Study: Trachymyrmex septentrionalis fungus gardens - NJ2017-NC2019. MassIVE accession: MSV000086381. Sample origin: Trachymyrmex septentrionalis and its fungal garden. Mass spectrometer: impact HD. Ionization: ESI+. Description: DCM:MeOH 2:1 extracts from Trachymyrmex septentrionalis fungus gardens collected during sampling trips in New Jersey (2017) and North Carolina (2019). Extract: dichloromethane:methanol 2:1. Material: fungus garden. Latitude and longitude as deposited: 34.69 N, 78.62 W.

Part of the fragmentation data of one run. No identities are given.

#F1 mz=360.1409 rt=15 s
(84.9926, 1000)|(145.0228, 899)|(127.0099, 657)|(96.9944, 413)|
(163.0357, 237)|(108.9967, 231)|(99.0107, 106)|(115.0080, 82)|
(80.9970, 80)|(68.9944, 59)|(87.0093, 44)|(91.0037, 44)|
(146.0267, 38)|(85.9949, 38)|(97.9977, 31)|(162.0515, 30)|
(128.0136, 29)|(206.0265, 23)|(72.9902, 22)|(103.0055, 21)|
(175.0320, 21)

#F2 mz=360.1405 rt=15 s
(84.9928, 1000)|(145.0223, 635)|(127.0100, 580)|(96.9950, 363)|
(108.9964, 216)|(163.0354, 152)|(115.0089, 112)|(68.9948, 98)|
(80.9972, 77)|(99.0100, 75)|(85.9962, 59)|(91.0049, 54)|
(118.0566, 45)|(103.0066, 43)|(87.0083, 36)|(205.0490, 33)|
(72.9915, 31)|(162.0495, 31)|(146.0268, 30)|(128.0116, 29)|
(97.9980, 29)|(206.0477, 23)

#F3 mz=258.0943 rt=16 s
(124.9700, 1000)|(104.0743, 708)|(184.0510, 614)|(124.0098, 377)|
(86.0606, 286)|(98.9509, 182)|(166.0389, 99)|(105.0771, 56)|
(125.0125, 50)|(258.0939, 37)|(185.0541, 37)|(142.9834, 29)|
(118.0551, 24)|(71.0345, 21)|(68.9946, 21)

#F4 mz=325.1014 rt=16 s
(84.9929, 1000)|(175.0344, 572)|(96.9953, 477)|(127.0098, 390)|
(145.0232, 328)|(108.9963, 209)|(115.0076, 108)|(80.9966, 107)|
(99.0101, 91)|(68.9962, 89)|(137.0166, 86)|(192.0668, 81)|
(144.0395, 62)|(136.0334, 62)|(118.0576, 60)|(83.0148, 59)|
(72.9901, 54)|(91.0052, 53)|(112.0174, 52)|(172.0229, 47)|
(209.0144, 42)|(128.0119, 39)

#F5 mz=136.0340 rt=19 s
(119.0051, 1000)|(136.0333, 504)|(110.0029, 282)|(91.9896, 153)|
(120.0081, 115)|(94.0060, 75)|(109.0205, 57)|(82.0032, 33)|
(66.9896, 24)|(119.9871, 22)

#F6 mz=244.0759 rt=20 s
(113.0033, 1000)|(242.1383, 276)|(95.9740, 205)|(112.0193, 182)|
(126.0375, 175)|(114.0040, 57)|(138.0231, 52)|(84.0090, 51)|
(150.9769, 51)|(125.0029, 45)|(128.0409, 45)|(226.1005, 45)|
(165.0321, 44)|(114.0229, 40)|(96.9947, 39)|(130.0214, 38)|
(152.0430, 38)|(84.0447, 37)|(69.9905, 36)|(94.9890, 36)|
(96.0093, 36)

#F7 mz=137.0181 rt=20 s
(119.0049, 1000)|(137.0178, 610)|(110.0029, 476)|(91.9898, 183)|
(94.0052, 154)|(82.0040, 104)|(120.0080, 68)|(91.0211, 36)|
(109.0205, 34)|(107.0151, 33)|(119.9880, 27)|(128.0158, 27)|
(66.9897, 23)

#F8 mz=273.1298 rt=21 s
(184.0745, 1000)|(138.0637, 936)|(96.0472, 357)|(86.0247, 310)|
(142.0587, 298)|(227.1205, 265)|(114.0241, 248)|(181.1111, 146)|
(209.1089, 126)|(162.9780, 125)|(112.0467, 112)|(139.0659, 99)|
(234.9705, 98)|(95.0518, 95)|(273.1293, 87)|(185.0770, 76)|
(114.0593, 71)|(142.0245, 68)|(156.0774, 52)|(110.0653, 47)|
(137.0335, 43)|(140.0780, 40)

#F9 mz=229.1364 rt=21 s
(142.0590, 1000)|(229.1367, 833)|(70.0264, 206)|(154.0596, 162)|
(114.0249, 137)|(86.0250, 109)|(172.0724, 107)|(84.0439, 97)|
(96.0479, 65)|(143.0640, 60)|(170.0576, 60)|(165.0769, 50)|
(137.0812, 45)|(128.0535, 44)|(100.0407, 37)|(124.0474, 36)|
(109.0327, 35)|(114.0590, 31)|(113.0288, 30)|(126.9918, 30)|
(126.0598, 28)

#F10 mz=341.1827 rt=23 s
(128.0529, 1000)|(264.1188, 983)|(282.1311, 709)|(183.0909, 519)|
(341.1828, 519)|(140.0794, 320)|(185.1060, 230)|(179.0583, 198)|
(86.0252, 168)|(157.1073, 141)|(265.1209, 130)|(306.1418, 130)|
(180.0434, 123)|(197.0712, 122)|(323.1725, 88)|(151.0591, 79)|
(283.1322, 77)|(221.0840, 69)|(72.0420, 66)|(167.0933, 65)|
(155.0200, 64)|(97.9888, 63)

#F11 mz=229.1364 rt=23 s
(142.0591, 1000)|(229.1361, 936)|(70.0270, 165)|(114.0238, 160)|
(154.0602, 93)|(143.0614, 87)|(124.0448, 85)|(86.0244, 67)|
(172.0737, 65)|(96.0471, 53)|(114.0606, 49)|(116.0396, 44)|
(84.0454, 42)|(170.0587, 38)|(98.0275, 29)|(87.0077, 27)|
(124.9938, 27)|(127.0184, 22)|(79.0184, 21)|(169.0724, 21)

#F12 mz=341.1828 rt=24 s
(264.1187, 1000)|(128.0528, 992)|(282.1303, 689)|(341.1825, 527)|
(183.0912, 519)|(140.0791, 339)|(185.1055, 239)|(179.0598, 230)|
(86.0242, 204)|(157.1078, 180)|(197.0709, 174)|(180.0431, 165)|
(155.0192, 119)|(265.1211, 115)|(306.1417, 111)|(151.0612, 107)|
(283.1330, 91)|(323.1700, 91)|(221.0838, 83)|(167.0942, 76)|
(100.0424, 70)|(97.9897, 68)

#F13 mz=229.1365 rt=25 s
(142.0594, 1000)|(229.1369, 983)|(70.0262, 151)|(114.0241, 83)|
(170.0561, 62)|(96.0477, 62)|(124.0463, 55)|(143.0639, 48)|
(116.0405, 41)|(114.0605, 28)|(126.0625, 28)|(172.0744, 27)|
(173.9606, 25)|(71.0303, 21)

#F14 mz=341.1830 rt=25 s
(128.0528, 1000)|(264.1189, 730)|(282.1306, 641)|(183.0905, 395)|
(341.1821, 355)|(140.0798, 323)|(86.0245, 254)|(185.1064, 202)|
(157.1080, 189)|(180.0426, 165)|(197.0712, 150)|(179.0578, 127)|
(265.1231, 121)|(151.0593, 90)|(97.9896, 90)|(155.0197, 90)|
(306.1458, 85)|(100.0432, 76)|(98.0263, 76)|(125.0051, 75)|
(184.0940, 69)|(323.1693, 66)

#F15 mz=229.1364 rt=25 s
(142.0590, 1000)|(229.1361, 897)|(70.0270, 170)|(114.0238, 110)|
(124.0462, 62)|(170.0580, 61)|(96.0472, 57)|(114.0599, 55)|
(143.0621, 49)|(98.0282, 37)|(97.0513, 26)|(126.0641, 23)

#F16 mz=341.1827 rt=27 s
(128.0527, 1000)|(264.1182, 785)|(282.1309, 583)|(183.0894, 477)|
(341.1814, 338)|(140.0795, 264)|(157.1089, 246)|(185.1064, 241)|
(86.0239, 240)|(197.0712, 240)|(179.0590, 175)|(180.0432, 125)|
(155.0191, 110)|(323.1721, 90)|(283.1348, 87)|(97.9903, 80)|
(98.0262, 79)|(265.1225, 76)|(167.0966, 70)|(143.0185, 62)|
(141.0831, 60)|(100.0424, 58)

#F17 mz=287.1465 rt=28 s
(241.1369, 1000)|(110.0648, 909)|(156.0762, 811)|(228.1158, 691)|
(152.0809, 502)|(143.0545, 262)|(86.0247, 233)|(128.0527, 192)|
(101.0015, 146)|(98.0262, 127)|(242.1402, 117)|(229.1204, 96)|
(183.0889, 79)|(287.1458, 75)|(157.0802, 74)|(124.0449, 58)|
(111.0670, 55)|(234.9730, 48)|(112.0807, 44)|(111.0236, 43)|
(162.9771, 38)|(223.1217, 37)

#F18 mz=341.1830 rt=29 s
(282.1299, 1000)|(128.0529, 707)|(157.1086, 543)|(197.0711, 325)|
(140.0795, 272)|(341.1819, 233)|(86.0251, 188)|(72.0437, 141)|
(155.0182, 135)|(264.1210, 129)|(183.0907, 88)|(98.0268, 77)|
(180.0420, 69)|(216.1627, 64)|(283.1320, 64)|(181.9855, 56)|
(143.0213, 55)|(158.1088, 51)|(111.0234, 51)|(179.0619, 39)|
(141.0813, 32)|(247.0001, 31)

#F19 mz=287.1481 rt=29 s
(228.1160, 1000)|(241.1361, 343)|(143.0546, 338)|(110.0646, 256)|
(98.0261, 256)|(128.0509, 247)|(156.0762, 224)|(86.0243, 195)|
(101.0007, 170)|(183.0889, 166)|(152.0811, 151)|(229.1191, 148)|
(242.1401, 92)|(88.9996, 82)|(111.0717, 74)|(111.0244, 55)|
(154.0959, 47)|(140.0786, 45)|(151.0182, 39)|(112.0414, 39)|
(165.0269, 39)|(112.0802, 37)

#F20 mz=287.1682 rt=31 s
(228.1157, 1000)|(143.0546, 312)|(128.0528, 238)|(86.0244, 233)|
(98.0260, 212)|(183.0913, 203)|(287.1690, 138)|(152.0827, 111)|
(101.0019, 95)|(138.0636, 74)|(229.1208, 57)|(156.0764, 53)

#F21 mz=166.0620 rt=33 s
(120.0505, 1000)|(103.0216, 789)|(91.0194, 102)|(121.0540, 85)|
(93.0354, 82)|(104.0251, 60)|(79.0167, 49)|(77.0013, 38)|
(119.0416, 28)|(102.0127, 28)|(95.0149, 24)|(84.9238, 21)

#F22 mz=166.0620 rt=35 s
(120.0506, 1000)|(103.0214, 976)|(91.0198, 102)|(93.0355, 92)|
(104.0248, 76)|(121.0538, 72)|(79.0175, 58)|(77.0012, 51)|
(95.0155, 35)|(105.0126, 35)|(119.0423, 31)|(107.0176, 28)|
(118.0354, 27)

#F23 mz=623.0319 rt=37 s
(623.0320, 1000)|(540.0043, 939)|(477.9851, 340)|(558.0155, 301)|
(475.9889, 223)|(393.9622, 215)|(455.9818, 177)|(415.9650, 138)|
(413.9696, 125)|(331.9431, 115)|(541.0074, 96)|(351.9496, 86)|
(289.9295, 71)|(457.9766, 67)|(478.9828, 50)|(373.9545, 46)|
(290.9144, 44)|(333.9391, 42)|(269.9227, 41)|(353.9444, 40)|
(287.9332, 40)|(395.9596, 39)

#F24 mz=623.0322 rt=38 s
(623.0317, 1000)|(540.0042, 934)|(477.9850, 363)|(558.0154, 321)|
(475.9897, 199)|(393.9636, 191)|(455.9822, 176)|(415.9664, 136)|
(413.9706, 135)|(331.9430, 118)|(541.0068, 103)|(351.9510, 70)|
(289.9298, 67)|(457.9790, 60)|(291.9258, 45)|(333.9397, 42)|
(478.9826, 42)|(395.9588, 41)|(373.9561, 39)|(290.9142, 39)|
(353.9468, 38)|(287.9329, 37)

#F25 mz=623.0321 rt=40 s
(623.0318, 1000)|(540.0045, 967)|(477.9851, 387)|(558.0151, 295)|
(393.9635, 209)|(475.9884, 208)|(455.9828, 174)|(415.9674, 136)|
(413.9709, 132)|(331.9434, 124)|(541.0073, 101)|(351.9516, 84)|
(289.9287, 69)|(457.9761, 60)|(395.9575, 52)|(290.9124, 47)|
(329.9460, 44)|(353.9466, 43)|(269.9217, 43)|(478.9794, 40)|
(373.9553, 37)

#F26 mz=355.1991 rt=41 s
(264.1196, 1000)|(183.0900, 575)|(128.0526, 572)|(355.1972, 313)|
(323.1708, 252)|(306.1447, 128)|(86.0246, 92)|(265.1232, 87)|
(140.0790, 86)|(199.1336, 80)|(179.0587, 77)|(151.0603, 70)|
(296.1492, 67)|(221.0862, 59)|(98.0272, 54)|(129.0546, 54)|
(182.1070, 47)|(242.1440, 45)|(140.0055, 42)|(184.0939, 41)|
(157.1082, 41)|(111.0238, 37)

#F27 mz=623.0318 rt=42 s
(623.0324, 1000)|(540.0042, 925)|(477.9851, 374)|(558.0146, 321)|
(393.9639, 236)|(475.9895, 203)|(455.9821, 194)|(413.9702, 127)|
(331.9428, 117)|(415.9648, 112)|(541.0075, 97)|(351.9494, 74)|
(289.9300, 69)|(457.9782, 64)|(353.9473, 49)|(478.9886, 43)|
(269.9231, 41)|(559.0169, 40)|(290.9130, 38)|(329.9474, 37)|
(373.9581, 36)|(333.9384, 35)

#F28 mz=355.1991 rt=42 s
(264.1189, 1000)|(128.0526, 603)|(183.0905, 553)|(323.1697, 289)|
(355.1998, 252)|(265.1225, 126)|(179.0575, 122)|(296.1482, 94)|
(306.1417, 91)|(151.0607, 87)|(86.0253, 86)|(140.0794, 77)|
(157.1080, 65)|(184.0936, 60)|(125.0042, 56)|(199.1342, 53)|
(242.1463, 53)|(324.1760, 44)|(221.0844, 43)|(110.0651, 41)|
(138.0629, 38)|(140.0053, 38)

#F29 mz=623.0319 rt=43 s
(623.0318, 1000)|(540.0043, 902)|(477.9846, 327)|(558.0155, 269)|
(393.9632, 214)|(475.9893, 178)|(455.9815, 162)|(413.9704, 136)|
(415.9666, 128)|(331.9429, 117)|(541.0046, 87)|(351.9500, 87)|
(289.9290, 60)|(457.9780, 55)|(353.9462, 46)|(290.9140, 43)|
(287.9324, 42)|(291.9249, 40)|(329.9475, 39)|(373.9561, 38)|
(269.9220, 35)|(333.9389, 35)

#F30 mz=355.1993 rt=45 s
(264.1190, 1000)|(183.0904, 632)|(128.0527, 621)|(323.1707, 264)|
(355.1986, 232)|(179.0586, 141)|(265.1220, 140)|(306.1433, 136)|
(151.0607, 130)|(86.0247, 114)|(140.0798, 106)|(296.1476, 78)|
(221.0835, 73)|(157.1081, 60)|(184.0928, 60)|(111.0240, 58)|
(242.1429, 51)|(324.1745, 46)|(125.0055, 42)|(155.0922, 39)|
(282.1308, 39)|(181.0728, 36)
